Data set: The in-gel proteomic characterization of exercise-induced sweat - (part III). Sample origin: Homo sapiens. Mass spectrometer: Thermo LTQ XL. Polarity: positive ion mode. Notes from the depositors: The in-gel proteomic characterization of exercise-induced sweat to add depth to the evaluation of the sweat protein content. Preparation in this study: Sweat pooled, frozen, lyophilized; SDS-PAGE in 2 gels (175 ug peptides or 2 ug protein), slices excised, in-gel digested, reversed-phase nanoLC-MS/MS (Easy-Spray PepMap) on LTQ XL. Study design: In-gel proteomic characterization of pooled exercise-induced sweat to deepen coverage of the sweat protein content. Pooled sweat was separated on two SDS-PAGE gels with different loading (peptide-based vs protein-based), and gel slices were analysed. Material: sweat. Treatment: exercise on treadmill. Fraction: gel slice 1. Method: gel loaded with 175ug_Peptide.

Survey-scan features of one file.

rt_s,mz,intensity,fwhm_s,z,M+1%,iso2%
754,1114.730,1.3e4,55,-,-,-
754,697.851,9.6e3,101,-,-,-
754,911.784,9.1e3,65,-,-,-
754,602.847,8.6e3,40,-,-,-
754,674.853,8.2e3,27,-,-,-
754,713.874,6.3e3,36,-,-,-
754,858.827,6.1e3,13,-,-,-
754,1120.747,5.8e3,25,-,-,-
754,680.872,5.0e3,13,-,-,-
754,868.781,4.7e3,38,-,-,-
754,854.812,3.6e3,10,-,-,-
755,412.910,1.2e4,77,-,-,-
755,734.845,1.1e4,55,-,-,-
755,614.810,7.1e3,29,-,-,-
755,582.861,6.7e3,34,-,-,-
755,886.763,6.6e3,10,-,-,-
755,828.840,6.3e3,66,-,-,-
755,750.786,5.3e3,52,-,-,-
755,927.758,5.0e3,29,-,-,-
755,806.747,4.8e3,12,-,-,-
755,833.768,4.8e3,14,-,-,-
755,1105.720,4.0e3,8,-,-,-
757,1228.715,1.0e4,95,-,-,-
757,900.738,1.0e4,74,-,-,-
757,524.901,1.0e4,53,-,-,-
757,946.803,9.2e3,60,-,-,-
757,1108.713,8.5e3,84,-,-,-
757,720.812,8.1e3,65,-,-,-
757,860.788,7.7e3,53,-,-,-
757,1147.698,6.2e3,47,-,-,-
757,567.834,5.9e3,51,-,-,-
757,726.853,5.7e3,42,-,-,-
757,680.826,4.8e3,18,-,-,-
759,844.817,1.0e4,106,-,-,-
759,724.815,8.2e3,107,-,-,-
759,917.801,7.2e3,49,-,-,-
759,494.850,4.6e3,11,-,-,-
759,1162.731,4.2e3,44,-,-,-
759,466.873,4.1e3,11,-,-,-
760,838.799,9.0e3,24,-,-,-
760,956.764,7.1e3,23,-,-,-
760,830.785,6.9e3,14,-,-,-
760,833.827,5.9e3,97,-,-,-
760,1082.776,5.8e3,14,-,-,-
760,972.775,4.8e3,17,-,-,-
762,470.887,6.9e3,30,-,-,-
762,536.833,4.9e3,18,-,-,-
762,1283.673,4.0e3,7,-,-,-
764,1092.740,1.2e4,70,-,-,-
764,722.852,9.3e3,56,-,-,-
764,639.833,9.1e3,86,-,-,-
764,552.938,8.1e3,53,-,-,-
764,827.809,7.1e3,87,-,-,-
764,1166.673,7.0e3,26,-,-,-
764,1118.744,7.0e3,14,-,-,-
764,588.838,6.9e3,112,-,-,-
764,515.892,5.8e3,34,-,-,-
764,902.735,5.4e3,49,-,-,-
764,738.822,5.1e3,26,-,-,-
765,509.875,1.6e4,93,-,-,-
765,712.821,1.4e4,103,-,-,-
765,1047.760,9.9e3,13,-,-,-
765,1183.733,9.3e3,44,-,-,-
765,800.830,6.7e3,27,-,-,-
765,360.915,6.1e3,16,-,-,-
765,862.828,4.9e3,12,-,-,-
765,1053.780,4.8e3,20,-,-,-
766,848.796,1.7e4,94,-,-,-
766,376.900,1.4e4,97,-,-,-
766,754.807,1.2e4,84,-,-,-
766,405.953,6.7e3,70,-,-,-
766,868.785,5.5e3,14,-,-,-
766,846.757,4.2e3,15,-,-,-
769,775.809,9.4e3,94,-,-,-
769,1036.713,8.4e3,77,-,-,-
769,706.842,8.3e3,38,-,-,-
769,814.817,7.9e3,27,-,-,-
769,356.070,6.0e3,24,-,-,-
769,1163.671,5.5e3,27,-,-,-
772,554.856,1.2e4,127,-,-,-
772,577.900,1.1e4,68,-,-,-
772,725.869,8.7e3,25,-,-,-
772,590.854,8.5e3,95,-,-,-
772,1030.698,5.9e3,42,-,-,-
772,506.897,5.1e3,28,-,-,-
774,612.814,1.4e4,113,-,-,-
774,1150.699,1.2e4,30,-,-,-
774,620.828,7.9e3,94,-,-,-
774,846.793,5.4e3,58,-,-,-
774,969.743,5.0e3,20,-,-,-
776,1020.741,1.2e4,32,-,-,-
776,498.829,9.5e3,53,-,-,-
776,857.742,5.7e3,20,-,-,-
776,974.775,5.5e3,70,-,-,-
779,482.856,1.5e4,92,-,-,-
779,1240.749,8.6e3,92,-,-,-
779,859.807,6.5e3,34,-,-,-
779,1102.736,5.3e3,17,-,-,-
781,884.765,1.5e4,95,-,-,-
781,1156.717,1.0e4,51,-,-,-
